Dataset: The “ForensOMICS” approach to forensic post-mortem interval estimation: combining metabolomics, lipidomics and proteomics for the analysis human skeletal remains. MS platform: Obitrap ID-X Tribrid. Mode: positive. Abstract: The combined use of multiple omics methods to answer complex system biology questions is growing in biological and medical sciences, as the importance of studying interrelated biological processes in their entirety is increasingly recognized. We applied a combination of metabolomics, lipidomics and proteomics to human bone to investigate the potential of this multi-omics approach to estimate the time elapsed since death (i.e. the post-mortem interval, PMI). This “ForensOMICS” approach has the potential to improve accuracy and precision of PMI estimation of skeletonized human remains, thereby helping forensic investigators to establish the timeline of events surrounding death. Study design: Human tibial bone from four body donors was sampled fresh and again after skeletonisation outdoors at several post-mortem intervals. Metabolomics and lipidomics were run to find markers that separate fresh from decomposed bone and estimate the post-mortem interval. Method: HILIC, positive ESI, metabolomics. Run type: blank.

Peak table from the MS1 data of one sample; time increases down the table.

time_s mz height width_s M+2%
359 124.087 7.3e4 136 -
359 491.308 6.8e4 3 -
359 639.474 6.8e4 3 -
359 277.191 6.7e4 5 -
359 688.485 6.5e4 4 -
359 528.906 6.5e4 5 -
359 600.432 6.5e4 5 -
359 950.724 6.2e4 4 -
359 363.310 6.2e4 4 -
359 657.981 6.2e4 4 -
359 718.025 6.0e4 9 -
359 298.186 5.8e4 4 -
359 423.777 5.5e4 5 -
359 364.342 5.4e4 8 -
359 450.415 5.3e4 5 -
359 669.753 5.2e4 2 -
359 186.221 3.6e4 6 -
360 103.955 2.9e4 6 -
360 289.237 2.7e4 3 -
360 333.300 4.0e4 6 -
360 295.226 3.0e4 6 -
362 474.291 3.2e4 5 -
362 186.981 2.9e4 9 -
363 683.500 5.4e4 4 -
363 695.147 3.5e4 5 -
363 305.157 2.2e5 2 -
363 612.503 2.1e5 2 -
363 549.061 2.0e5 3 -
363 800.559 1.9e5 2 -
363 552.483 1.9e5 3 -
363 524.452 1.9e5 2 -
363 622.441 1.9e5 2 -
363 512.415 1.8e5 2 -
363 583.409 1.8e5 3 -
363 389.258 1.8e5 3 -
363 481.262 1.8e5 3 -
363 483.878 1.7e5 2 -
363 612.760 1.7e5 3 -
363 594.946 1.7e5 3 -
363 815.076 1.6e5 2 -
363 332.331 1.6e5 3 -
363 614.483 1.6e5 2 -
363 423.275 1.6e5 8 -
363 496.420 1.5e5 3 -
363 582.371 1.5e5 3 -
363 480.426 1.5e5 3 -
363 468.389 1.5e5 2 -
363 668.983 1.5e5 2 -
363 452.395 1.5e5 3 -
363 540.446 1.4e5 2 -
363 636.445 1.4e5 3 -
363 822.572 1.4e5 2 -
363 924.139 1.3e5 3 -
363 598.085 1.2e5 10 -
363 651.121 1.2e5 3 -
363 525.287 1.2e5 2 -
363 760.463 1.2e5 2 -
363 804.488 1.1e5 2 -
363 892.540 1.1e5 2 -
363 385.379 1.1e5 3 -
363 510.436 1.0e5 3 -
363 651.484 1.0e5 3 -
363 666.468 1.0e5 3 -
363 739.535 9.9e4 5 -
363 629.972 9.9e4 4 -
363 697.440 9.8e4 2 -
363 584.472 9.7e4 3 -
363 345.231 9.6e4 3 -
363 453.416 9.4e4 2 -
363 644.459 9.4e4 4 -
363 466.410 9.4e4 3 -
363 658.509 9.4e4 2 -
363 757.034 9.4e4 6 -
363 887.608 9.3e4 3 -
363 946.153 9.3e4 5 -
363 658.478 9.2e4 3 -
363 968.166 8.8e4 2 -
363 519.042 8.7e4 4 -
363 469.862 8.7e4 13 -
363 661.486 8.6e4 5 -
363 655.079 8.4e4 6 -
363 217.104 8.0e4 3 -
363 695.510 8.0e4 15 -
363 608.098 7.9e4 4 -
363 842.526 7.9e4 6 -
363 585.444 7.6e4 8 -
363 665.796 7.4e4 14 -
363 761.548 7.3e4 5 -
363 717.522 7.2e4 3 -
363 732.512 7.1e4 3 -
363 907.562 7.1e4 4 -
363 641.072 7.1e4 6 -
363 607.457 7.0e4 10 -
363 771.552 6.9e4 2 -
363 788.478 6.8e4 3 -
363 564.071 6.8e4 19 -
363 644.494 6.5e4 5 -
363 910.123 6.1e4 4 -
363 536.905 6.0e4 5 -
363 509.460 5.9e4 4 -
